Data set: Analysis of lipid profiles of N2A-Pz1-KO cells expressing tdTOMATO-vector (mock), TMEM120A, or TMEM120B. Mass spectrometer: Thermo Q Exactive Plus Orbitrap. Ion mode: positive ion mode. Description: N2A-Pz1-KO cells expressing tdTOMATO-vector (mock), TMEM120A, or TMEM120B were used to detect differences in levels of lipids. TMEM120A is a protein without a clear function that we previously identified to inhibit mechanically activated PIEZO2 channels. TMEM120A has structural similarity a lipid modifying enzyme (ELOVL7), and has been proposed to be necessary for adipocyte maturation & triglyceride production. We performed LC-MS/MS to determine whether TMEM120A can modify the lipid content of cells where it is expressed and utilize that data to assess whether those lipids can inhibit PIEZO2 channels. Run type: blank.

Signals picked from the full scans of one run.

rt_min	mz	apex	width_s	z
9.09	319.284	3.5e4	16	-
9.09	319.224	3.1e4	19	-
9.09	632.436	2.0e4	15	-
9.09	359.279	2.0e4	21	-
9.09	317.288	1.6e4	14	-
9.10	513.419	5.0e4	16	-
9.10	458.347	4.0e4	17	-
9.10	746.561	3.2e4	19	1
9.10	362.289	2.9e4	19	-
9.10	325.177	2.5e4	13	-
9.10	337.314	1.9e4	17	-
9.10	327.252	3.5e4	11	-
9.10	388.320	2.3e4	19	-
9.10	376.269	1.6e4	6	-
9.10	533.920	1.4e4	24	-
9.11	360.310	5.6e4	15	-
9.11	323.298	4.7e4	13	-
9.11	376.305	3.3e4	16	-
9.11	306.271	2.5e4	10	-
9.11	384.274	1.8e4	17	-
9.11	402.321	1.8e4	27	-
9.11	362.253	1.6e4	12	-
9.12	314.269	4.7e4	15	-
9.12	432.331	4.5e4	14	-
9.12	358.331	3.8e4	52	-
9.12	304.030	2.0e4	11	-
9.12	357.147	1.7e4	30	-
9.12	402.336	1.7e4	31	-
9.12	418.316	1.6e4	22	-
9.12	388.253	1.6e4	12	-
9.13	327.159	3.8e4	17	-
9.13	327.251	3.4e4	16	-
9.13	420.310	1.9e4	12	-
9.13	373.378	1.7e4	7	-
9.13	310.273	1.5e4	21	-
9.14	406.388	4.3e4	16	-
9.14	398.399	3.1e4	16	-
9.14	446.347	3.0e4	12	-
9.14	390.284	2.6e4	38	-
9.14	302.219	2.4e4	13	-
9.14	587.423	1.6e4	10	-
9.15	364.248	2.7e4	11	-
9.15	609.436	2.4e4	5	-
9.15	349.141	2.2e4	12	-
9.15	381.261	1.6e4	17	-
9.15	338.269	1.6e4	14	-
9.16	333.282	4.4e4	13	-
9.16	336.217	3.4e4	10	-
9.16	389.345	2.1e4	15	-
9.16	343.284	2.1e4	16	-
9.16	526.431	1.4e4	11	-
9.17	428.279	2.8e4	12	-
9.17	414.263	3.4e4	13	-
9.17	587.925	1.4e4	9	-
9.18	323.255	5.3e4	47	-
9.18	414.321	4.5e4	15	-
9.18	341.172	4.4e4	11	-
9.18	406.294	3.8e4	9	-
9.18	588.410	2.3e4	13	-
9.19	481.156	3.6e4	9	-
9.19	371.101	3.1e4	12	-
9.19	312.297	2.9e4	13	-
9.19	412.414	1.8e4	16	-
9.19	484.399	1.5e4	17	-
9.19	432.265	1.5e4	8	-
9.20	394.182	3.6e4	18	-
9.20	703.539	2.0e4	15	-
9.20	348.347	1.8e4	12	-
9.20	327.231	1.5e4	13	-
9.21	437.266	2.4e4	22	-
9.21	414.182	2.0e4	39	-
9.21	359.363	1.9e4	19	-
9.21	320.315	1.7e4	20	-
9.21	391.106	1.7e4	9	-
9.21	317.316	1.5e4	15	-
9.21	467.369	1.5e4	14	-
9.21	473.344	1.4e4	11	-
9.22	320.193	3.1e4	13	-
9.22	482.153	2.5e4	11	-
9.22	412.378	2.4e4	32	-
9.22	565.410	1.8e4	10	-
9.23	471.248	5.1e4	11	-
9.23	445.120	3.0e4	12	-
9.23	363.329	1.5e4	9	-
9.24	508.188	2.0e4	11	-
9.24	333.242	1.8e4	19	-
9.24	344.227	1.4e4	11	-
9.25	543.397	1.7e4	12	2
9.25	373.378	1.6e4	4	-
9.26	377.345	5.2e4	12	-
9.26	398.294	1.4e4	6	-
9.27	340.248	4.7e4	16	-
9.27	485.112	1.8e4	8	-
9.27	492.368	1.4e4	9	-
9.28	539.341	1.8e4	12	-
9.28	382.331	1.4e4	6	-
9.29	344.316	5.6e4	40	-
9.29	362.326	5.6e4	17	-
9.29	402.374	3.8e4	11	-
9.29	352.282	3.5e4	13	-
